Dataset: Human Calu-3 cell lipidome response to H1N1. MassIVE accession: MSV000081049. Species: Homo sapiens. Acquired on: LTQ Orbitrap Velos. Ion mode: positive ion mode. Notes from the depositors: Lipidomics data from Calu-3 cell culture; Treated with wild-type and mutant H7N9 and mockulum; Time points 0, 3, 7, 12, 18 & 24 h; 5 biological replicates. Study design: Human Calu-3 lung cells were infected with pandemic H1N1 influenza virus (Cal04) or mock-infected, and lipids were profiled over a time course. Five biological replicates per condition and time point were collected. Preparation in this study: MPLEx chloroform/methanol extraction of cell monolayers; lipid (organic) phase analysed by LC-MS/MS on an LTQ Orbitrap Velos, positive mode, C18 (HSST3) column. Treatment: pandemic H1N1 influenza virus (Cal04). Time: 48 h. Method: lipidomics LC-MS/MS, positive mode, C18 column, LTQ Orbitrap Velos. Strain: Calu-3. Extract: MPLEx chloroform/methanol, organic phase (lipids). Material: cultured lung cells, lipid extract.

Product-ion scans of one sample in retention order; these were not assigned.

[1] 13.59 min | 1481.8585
<mz>955.905 995.679 1033.740 1112.207 1170.065 1247.729 1341.481 1419.396 1425.746 1452.510 1463.180 1464.211 1473.722 1481.870</mz>
<I>24 94 100 24 18 24 17 29 21 25 26 63 20 18</I>

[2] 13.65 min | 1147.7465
<mz>531.233 566.615 846.464 874.050 955.698 989.772 1014.256 1062.368 1089.930 1094.051 1109.733 1111.912 1113.575 1118.134</mz>
<I>41 56 47 65 43 33 40 97 43 55 35 100 69 49</I>

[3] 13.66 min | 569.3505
<mz>182.887 184.073 185.078 292.808 405.312 471.167 472.181 510.285 511.107 511.285 512.113 513.227 531.238 554.156</mz>
<I>3 37 8 2 6 21 3 6 100 48 3 3 3 3</I>

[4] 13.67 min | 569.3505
<mz>184.024 397.340 437.275 482.206 491.324 508.733 509.348 511.125 512.307 513.246 524.888 527.289 537.138 551.298</mz>
<I>7 3 2 7 2 2 9 100 2 5 3 3 6 16</I>

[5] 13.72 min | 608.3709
<mz>229.251 383.389 463.397 512.199 521.374 548.240 549.466 550.308 551.113 570.135 572.395 587.745 590.223 591.462</mz>
<I>18 20 21 42 18 100 17 40 25 38 36 17 31 91</I>

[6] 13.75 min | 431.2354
<mz>208.909 211.008 318.974 320.937 343.010 375.171 413.127</mz>
<I>2 2 16 29 1 100 1</I>

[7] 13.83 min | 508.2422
<mz>376.290 416.076 423.115 448.093 449.944 451.252 452.235 453.178 463.732 465.306 471.959 490.261 491.333 499.475</mz>
<I>11 28 12 45 39 24 23 62 14 10 11 81 76 100</I>

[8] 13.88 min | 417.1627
<mz>146.994 158.966 164.970 211.042 215.079 222.996 228.912 279.041 297.112 304.985 335.142 361.084 387.157 399.168</mz>
<I>5 3 3 4 14 11 12 35 2 17 7 100 5 11</I>

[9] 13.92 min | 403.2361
<mz>249.288 253.276 283.296 313.840 329.084 343.207 344.900 347.181 356.427 358.929 361.339 385.214 386.214 386.856</mz>
<I>5 5 20 6 100 11 12 8 4 5 29 18 14 5</I>

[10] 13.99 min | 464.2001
<mz>270.215 298.142 331.107 387.239 402.676 404.055 408.180 409.233 419.128 433.233 445.431 446.338 447.259 455.415</mz>
<I>48 9 9 100 9 30 87 25 8 93 16 36 81 35</I>

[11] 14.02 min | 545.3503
<mz>184.070 185.134 461.001 469.308 485.332 486.327 487.078 489.254 500.992 510.023 513.253 526.393 527.386 528.281</mz>
<I>92 27 5 3 22 7 4 7 4 9 3 24 100 6</I>

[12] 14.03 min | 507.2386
<mz>209.126 343.078 414.941 417.219 422.232 447.238 448.261 449.234 451.276 463.042 488.713 489.341 490.301 498.815</mz>
<I>6 6 6 3 5 12 4 13 9 5 4 28 100 17</I>

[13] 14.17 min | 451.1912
<mz>97.005 117.010 118.013 119.014 147.020 148.024 149.036 165.031 167.035 243.018 244.022 245.023 339.039 395.102</mz>
<I>10 100 33 16 29 11 10 85 8 11 9 13 19 46</I>

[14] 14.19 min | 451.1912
<mz>146.992 148.006 213.088 242.964 243.961 244.949 387.110 391.067 395.118 417.206 418.153 419.148 433.236 434.112</mz>
<I>13 5 3 88 71 100 3 3 100 3 6 63 16 3</I>

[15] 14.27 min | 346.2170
<mz>117.075 205.128 207.083 233.082 285.954 300.189 302.020 311.089 328.267 329.237</mz>
<I>2 2 100 11 3 1 1 66 4 3</I>

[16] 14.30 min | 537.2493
<mz>149.045 150.043 167.055 223.063 281.050 282.051 299.061 300.062 344.977 345.976 359.027 360.028 415.034 416.036</mz>
<I>83 18 19 14 55 64 88 100 15 25 13 18 21 67</I>

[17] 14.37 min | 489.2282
<mz>376.110 377.204 400.651 401.265 409.897 429.184 431.182 432.362 433.291 443.299 447.039 471.152 472.421 480.860</mz>
<I>10 9 4 4 6 21 7 34 100 30 4 26 22 21</I>

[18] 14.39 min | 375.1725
<mz>215.130 223.085 239.258 240.296 255.246 263.085 279.158 290.159 297.148 315.185 319.064 329.255 357.145 357.968</mz>
<I>2 5 3 2 2 1 4 1 1 2 100 2 7 1</I>

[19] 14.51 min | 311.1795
<mz>117.026 129.126 167.143 181.063 205.143 207.090 219.117 233.085 251.094 255.262 275.308 279.177 293.150 293.884</mz>
<I>4 3 4 23 7 100 7 39 2 3 4 3 17 3</I>

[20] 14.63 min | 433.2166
<mz>105.073 193.097 208.878 210.989 273.247 309.192 313.179 318.878 320.880 322.874 335.164 337.196 377.210 415.174</mz>
<I>14 3 5 7 4 17 6 16 100 78 2 7 14 61</I>

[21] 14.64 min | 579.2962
<mz>117.010 331.130 337.023 359.081 369.184 377.091 387.192 393.085 409.117 415.141 433.154 465.180 515.353 523.164</mz>
<I>27 31 10 6 7 13 71 9 20 5 100 90 3 17</I>

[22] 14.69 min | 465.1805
<mz>117.010 147.021 175.015 181.026 321.028 322.031 331.130 332.133 370.185 377.090 378.094 388.196 434.157 448.172</mz>
<I>18 7 10 9 6 8 34 100 15 11 35 26 54 6</I>

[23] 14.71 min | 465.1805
<mz>332.179 377.215 378.147 387.219 388.197 403.043 406.174 409.271 410.165 421.426 433.199 434.230 448.406 449.543</mz>
<I>2 1 4 6 62 1 1 5 15 1 8 100 5 6</I>

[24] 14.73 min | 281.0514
<mz>153.202 163.173 207.145 211.181 217.177 222.187 223.184 225.139 238.994 250.295 253.263 262.325 263.284 266.110</mz>
<I>7 11 6 5 5 5 8 14 6 12 6 22 100 6</I>

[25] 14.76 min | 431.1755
<mz>159.152 201.053 215.144 223.074 241.181 243.191 271.213 279.112 311.232 319.036 320.922 335.186 353.184 375.161</mz>
<I>4 2 12 5 13 7 38 13 2 26 13 100 7 86</I>

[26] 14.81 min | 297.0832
<mz>181.072 219.102 251.236 261.227 279.200 280.161 281.026</mz>
<I>3 17 3 5 43 4 100</I>

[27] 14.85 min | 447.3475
<mz>141.093 289.190 307.172 327.218 335.107 387.252 391.094 392.108 401.199 404.996 429.248 430.143 431.056 447.342</mz>
<I>7 15 9 2 2 4 100 4 3 2 14 3 3 23</I>

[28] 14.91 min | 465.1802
<mz>331.057 377.166 387.190 409.098 433.145 447.262 448.377</mz>
<I>3 2 70 21 100 2 2</I>

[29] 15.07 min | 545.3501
<mz>184.070 215.120 341.313 459.960 485.260 487.470 488.490 489.384 500.283 503.219 509.330 510.290 527.281 528.261</mz>
<I>13 10 12 11 67 10 13 12 22 12 18 10 100 33</I>

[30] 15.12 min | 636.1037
<mz>172.089 336.296 486.435 516.414 551.209 574.539 575.915 576.889 591.846 600.579 601.315 617.714 618.452 619.304</mz>
<I>2 4 2 2 6 5 16 3 3 3 7 14 100 56</I>

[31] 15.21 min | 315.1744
<mz>117.001 121.023 193.041 195.060 219.027 237.090 297.077</mz>
<I>100 3 18 11 3 3 14</I>

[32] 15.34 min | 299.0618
<mz>113.073 187.234 189.026 194.160 199.129 225.190 239.242 253.253 257.258 263.317 264.148 281.316 282.267 283.090</mz>
<I>6 7 7 9 36 6 13 43 7 34 9 100 9 44</I>

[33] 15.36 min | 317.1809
<mz>106.144 117.049 118.033 119.088 120.973 122.154 193.108 194.090 195.062 196.143 197.067 271.205 299.164 299.988</mz>
<I>4 76 100 30 3 4 5 16 16 10 8 2 37 2</I>

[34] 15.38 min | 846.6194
<mz>438.046 661.640 715.437 745.535 746.682 759.541 762.593 786.436 787.575 802.551 805.629 815.901 828.567 829.891</mz>
<I>4 100 4 5 3 5 3 7 4 4 5 9 14 9</I>

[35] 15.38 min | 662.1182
<mz>95.086 97.101 109.101 114.056 133.086 135.117 170.117 198.112 247.208 291.231 445.378 483.191 505.051 547.053</mz>
<I>3 1 2 2 2 2 60 100 1 3 1 3 2 10</I>

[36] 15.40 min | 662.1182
<mz>170.052 198.046 291.362 482.420 483.259 491.324 542.290 575.109 577.149 601.836 617.471 631.559 643.898 644.839</mz>
<I>18 100 4 4 4 6 3 3 5 8 17 6 12 5</I>

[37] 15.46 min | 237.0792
<mz>105.034 116.968 117.070 134.979 152.989 195.036 223.064 237.079</mz>
<I>2 69 2 9 2 87 3 100</I>

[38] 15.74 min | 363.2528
<mz>99.121 148.997 177.112 195.117 247.053 257.313 265.162 303.028 305.239 321.233 327.221 345.230 346.133 355.303</mz>
<I>24 13 3 25 100 4 24 5 5 4 3 25 6 6</I>

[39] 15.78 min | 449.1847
<mz>146.999 242.988 299.167 361.179 389.185 393.126 403.859 404.975 413.175 417.233 419.450 431.231 432.052 440.277</mz>
<I>4 100 2 1 3 3 1 1 1 25 3 13 2 6</I>

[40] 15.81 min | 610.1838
<mz>149.045 167.056 221.084 225.043 239.095 281.050 285.010 299.061 344.977 355.070 400.985 415.036 418.995 472.370</mz>
<I>24 4 33 3 15 19 38 24 6 100 15 10 11 4</I>

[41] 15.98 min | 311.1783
<mz>105.146 143.112 151.111 155.137 167.065 181.109 193.093 195.133 205.135 207.096 219.096 233.119 275.319 293.307</mz>
<I>11 3 3 2 13 12 7 3 26 19 8 100 6 9</I>

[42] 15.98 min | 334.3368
<mz>119.085 120.089 121.092 212.237 213.240 214.243 215.257 216.259 334.338</mz>
<I>15 20 5 1 5 3 1 1 100</I>

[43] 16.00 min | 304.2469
<mz>95.929 100.010 121.035 125.904 162.999 164.921 171.219 193.014 221.803 244.945</mz>
<I>52 59 55 55 59 84 52 100 59 63</I>

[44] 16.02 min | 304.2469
<mz>135.034 176.049 178.946 192.164 199.195 231.226 234.022 243.765 244.995 260.928 268.952 273.180 286.092 287.180</mz>
<I>10 11 14 10 16 14 10 65 12 9 14 15 87 100</I>

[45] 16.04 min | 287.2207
<mz>97.071 177.045 185.156 189.243 205.055 225.003 227.223 228.166 241.190 245.208 251.187 255.180 269.190 269.962</mz>
<I>2 100 2 1 1 2 3 2 2 3 3 4 18 3</I>

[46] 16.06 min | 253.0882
<mz>137.129 155.118 165.132 169.087 175.024 177.059 189.178 193.013 195.049 197.088 207.233 210.968 217.195 235.127</mz>
<I>5 5 8 5 9 13 5 39 48 8 17 47 22 100</I>

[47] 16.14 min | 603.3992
<mz>219.192 263.212 517.787 518.460 540.067 543.010 545.348 546.640 559.154 567.756 575.205 585.311 586.379 594.546</mz>
<I>3 2 3 13 2 6 100 3 4 3 3 9 6 7</I>

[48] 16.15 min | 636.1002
<mz>120.155 133.086 139.183 184.073 370.786 497.181 524.167 573.071 579.231 580.230 590.743</mz>
<I>5 9 5 18 8 6 12 23 13 100 5</I>

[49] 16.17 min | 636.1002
<mz>550.845 573.070 575.368 576.261 577.612 579.301 580.395 592.055 600.545 601.174 609.030 617.228 618.591 619.277</mz>
<I>11 11 13 7 6 20 32 8 8 51 6 13 100 73</I>

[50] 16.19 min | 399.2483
<mz>98.984 101.060 101.096 111.044 124.999 128.953 129.055 143.010 147.066 199.072 213.056 296.295 299.161 381.309</mz>
<I>17 24 19 49 8 3 28 23 4 100 6 47 16 4</I>

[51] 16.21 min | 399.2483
<mz>111.075 129.043 199.005 225.114 255.123 273.149 296.237 299.129 339.029 343.191 353.308 381.249</mz>
<I>1 3 13 2 26 6 7 100 3 1 1 8</I>

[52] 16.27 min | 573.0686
<mz>184.079 427.378 442.854 453.383 487.758 512.513 513.265 514.428 515.459 517.087 537.435 554.452 555.473 556.462</mz>
<I>41 14 12 10 11 11 30 17 10 13 14 46 100 22</I>

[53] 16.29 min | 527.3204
<mz>191.046 398.121 441.934 443.088 452.540 454.143 468.191 469.234 471.219 484.317 485.471 509.483 510.323 511.004</mz>
<I>42 37 2 1 2 42 1 3 1 3 1 13 100 2</I>

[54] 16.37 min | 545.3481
<mz>469.342 471.397 485.171 486.160 487.222 500.934 502.275 509.306 510.330 517.628 527.290 528.251 529.201 539.259</mz>
<I>26 13 56 26 33 17 16 14 20 19 100 39 12 12</I>

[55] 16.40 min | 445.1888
<mz>159.085 215.124 223.016 241.168 243.185 271.167 279.112 325.217 333.031 335.136 353.120 389.111 427.219 428.961</mz>
<I>4 16 2 23 3 36 11 2 14 67 6 100 3 10</I>

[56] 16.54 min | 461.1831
<mz>215.161 241.131 271.146 279.124 335.140 349.097 377.162 405.110 433.109 443.332</mz>
<I>2 2 5 2 12 2 1 22 100 2</I>

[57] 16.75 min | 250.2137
<mz>139.105 151.199 161.160 162.181 164.890 174.932 193.200 194.116 204.099 206.080 207.054 207.993 215.101 232.069</mz>
<I>9 11 7 21 27 11 12 13 35 39 15 10 19 100</I>

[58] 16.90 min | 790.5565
<mz>271.295 309.192 310.216 553.576 591.430 605.591 606.576 692.479 729.598 731.528 734.457 746.503 772.999 773.682</mz>
<I>5 6 3 3 67 100 4 5 5 5 3 5 17 85</I>

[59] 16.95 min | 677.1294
<mz>125.001 137.008 184.073 194.866 225.180 270.967 288.152 425.799 426.461 466.734 493.081 515.317 628.294 641.153</mz>
<I>6 6 62 6 5 5 6 5 6 7 5 100 5 6</I>

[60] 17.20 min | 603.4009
<mz>373.887 415.314 503.462 505.146 518.305 543.004 544.361 545.427 571.364 580.561 585.280 586.255 594.570 597.488</mz>
<I>6 7 5 7 100 7 4 76 10 7 31 10 11 6</I>

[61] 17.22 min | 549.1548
<mz>184.011 443.431 464.323 488.371 489.136 491.227 493.350 504.916 513.198 530.539 531.531 532.300 540.275 541.048</mz>
<I>29 18 13 15 19 26 14 12 15 26 85 100 50 26</I>

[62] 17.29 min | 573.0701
<mz>109.065 127.075 133.086 166.982 184.073 185.077 194.132 284.939 322.904 373.451 465.836 517.044 528.817 573.070</mz>
<I>69 20 12 4 100 7 4 3 4 4 4 31 4 45</I>

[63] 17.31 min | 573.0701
<mz>184.001 427.403 488.248 511.334 513.271 515.207 516.993 529.307 543.207 554.428 555.439 556.509 563.905 564.703</mz>
<I>58 9 14 16 10 8 17 10 9 34 100 15 15 38</I>

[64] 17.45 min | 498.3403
<mz>104.107 105.110 108.113 160.061 184.073 185.076 186.077 338.028 365.021 366.022 443.348 480.334 482.419 498.346</mz>
<I>70 18 4 6 100 40 23 6 9 14 4 13 4 22</I>

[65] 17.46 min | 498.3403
<mz>104.073 105.113 184.102 185.016 186.059 365.100 383.056 393.333 437.455 478.524 479.318 480.335 481.402 482.121</mz>
<I>4 2 13 4 3 2 2 2 2 3 3 100 11 2</I>

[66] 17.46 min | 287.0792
<mz>97.005 99.080 111.020 125.000 135.020 155.000 160.977 177.067 221.083 224.965 287.081</mz>
<I>4 1 2 1 1 2 2 100 2 2 58</I>

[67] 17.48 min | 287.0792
<mz>177.060 185.192 187.027 199.222 204.095 205.182 221.150 228.084 241.258 245.196 259.295 268.336 269.252 270.291</mz>
<I>100 3 4 3 6 23 3 3 4 4 3 4 22 3</I>

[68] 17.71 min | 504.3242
<mz>164.045 363.293 427.406 444.393 445.341 446.402 448.406 459.656 461.112 472.396 486.354 487.337 495.870</mz>
<I>1 65 2 2 3 1 1 1 9 1 13 100 6</I>

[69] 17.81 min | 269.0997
<mz>123.160 125.096 137.121 153.193 163.086 181.153 187.070 213.037 223.211 224.171 233.285 237.290 251.154 252.212</mz>
<I>4 2 2 4 5 3 2 5 6 3 27 5 100 3</I>

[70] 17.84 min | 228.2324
<mz>128.172 141.079 144.922 152.101 168.062 169.030 170.185 171.091 186.198 187.917 192.186 193.234 210.192 211.199</mz>
<I>29 25 17 14 21 47 17 10 24 8 32 31 100 49</I>

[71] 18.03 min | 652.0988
<mz>115.075 125.059 143.070 171.065 184.073 219.174 220.177 339.272 363.353 490.888 525.048 547.053 596.258 608.147</mz>
<I>53 4 100 25 4 23 12 4 3 3 3 9 9 3</I>

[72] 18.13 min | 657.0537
<mz>341.391 428.245 429.174 570.464 572.412 596.787 597.396 600.357 621.448 630.187 638.586 639.527 640.423 647.567</mz>
<I>10 30 37 14 11 47 18 39 12 10 49 100 27 14</I>

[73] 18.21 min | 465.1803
<mz>213.064 259.014 331.147 369.197 377.207 387.195 409.141 433.194 434.195 446.314 447.368</mz>
<I>1 4 3 2 3 63 57 100 1 4 7</I>

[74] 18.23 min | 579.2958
<mz>391.074 409.112 433.290 441.378 465.185 467.133 519.335 521.345 523.146 549.158 560.529 561.388 562.358 579.298</mz>
<I>9 8 2 8 100 8 4 6 22 6 3 9 4 25</I>

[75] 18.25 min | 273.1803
<mz>122.892 128.171 140.080 159.092 175.088 177.019 185.179 189.214 201.193 213.144 231.017 232.145 255.232 256.268</mz>
<I>11 5 7 9 12 9 8 3 7 4 18 8 100 6</I>

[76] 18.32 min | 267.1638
<mz>95.086 98.984 109.102 123.080 123.117 169.085 179.035 209.914 224.979 227.925 237.921 267.163</mz>
<I>1 2 1 1 1 1 1 1 32 14 3 100</I>

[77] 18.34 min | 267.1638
<mz>123.127 151.163 155.005 165.203 169.055 179.152 203.079 207.120 209.149 211.211 221.246 225.071 231.127 249.187</mz>
<I>17 10 13 15 18 9 7 6 11 26 13 8 12 100</I>

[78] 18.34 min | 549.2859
<mz>166.008 184.073 185.075 207.998 246.752 342.310 366.820 435.167 436.145 444.255 461.262 462.267 543.181 549.289</mz>
<I>5 33 7 32 5 19 5 6 6 24 16 100 5 33</I>

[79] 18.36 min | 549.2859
<mz>184.027 435.319 443.275 444.379 461.427 462.345 473.274 489.312 491.185 493.268 514.335 530.525 531.414 532.392</mz>
<I>30 9 18 45 8 34 9 24 45 38 36 25 100 38</I>

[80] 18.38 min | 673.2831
<mz>198.991 305.980 306.982 331.086 349.098 387.148 449.028 463.144 505.093 561.156 617.218</mz>
<I>6 2 1 17 1 22 1 2 21 100 70</I>

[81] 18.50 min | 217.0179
<mz>115.059 129.074 155.039 157.081 157.986 159.080 161.138 171.177 173.106 174.855 176.014 189.148 199.060 200.254</mz>
<I>6 4 19 100 19 4 6 3 30 2 17 3 54 6</I>

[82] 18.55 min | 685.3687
<mz>341.012 341.977 355.080 356.092 429.125 430.102 457.294 565.616 600.376 624.428 627.295 649.265 667.327 668.325</mz>
<I>7 7 13 13 54 100 6 4 6 6 7 8 11 10</I>

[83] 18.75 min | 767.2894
<mz>214.952 273.180 359.047 377.057 399.077 415.108 417.088 433.119 443.113 517.352 669.471 767.289</mz>
<I>1 19 3 1 48 20 6 100 2 2 2 75</I>

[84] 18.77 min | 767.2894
<mz>273.259 399.102 415.112 416.112 433.183 517.499 669.590 708.556 749.563 750.610</mz>
<I>2 31 100 2 3 3 5 2 2 2</I>

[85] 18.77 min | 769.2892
<mz>184.073 273.180 274.183 361.043 399.077 400.082 401.076 416.112 417.107 419.085 433.119 434.123 435.117 769.288</mz>
<I>3 3 2 3 5 4 49 3 19 6 9 9 100 91</I>

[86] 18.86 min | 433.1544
<mz>159.077 215.098 223.002 245.031 271.262 279.055 295.146 318.957 320.959 322.917 335.133 377.101 415.413 431.179</mz>
<I>3 9 9 12 6 29 5 4 63 24 38 100 5 4</I>

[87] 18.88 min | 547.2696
<mz>319.195 487.137 488.319 489.362 490.376 491.339 501.343 503.300 504.283 505.260 519.291 529.381 530.399 538.547</mz>
<I>12 53 30 17 24 29 9 15 20 8 21 100 75 11</I>

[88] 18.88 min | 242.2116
<mz>218.866 224.201 242.211</mz>
<I>1 17 100</I>

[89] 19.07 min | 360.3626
<mz>116.999 119.029 240.234 241.179 342.118 360.358</mz>
<I>1 13 34 1 1 100</I>

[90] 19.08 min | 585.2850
<mz>356.234 357.137 385.290 523.402 524.301 525.428 527.381 529.282 540.369 563.130 566.626 567.453 568.499 577.250</mz>
<I>17 17 22 14 13 27 23 16 14 10 28 100 50 21</I>

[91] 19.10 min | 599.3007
<mz>273.250 350.211 397.222 470.124 514.002 514.685 539.159 541.155 556.385 563.359 580.741 581.485 582.461 590.237</mz>
<I>65 26 26 38 100 32 38 37 36 32 37 78 40 44</I>
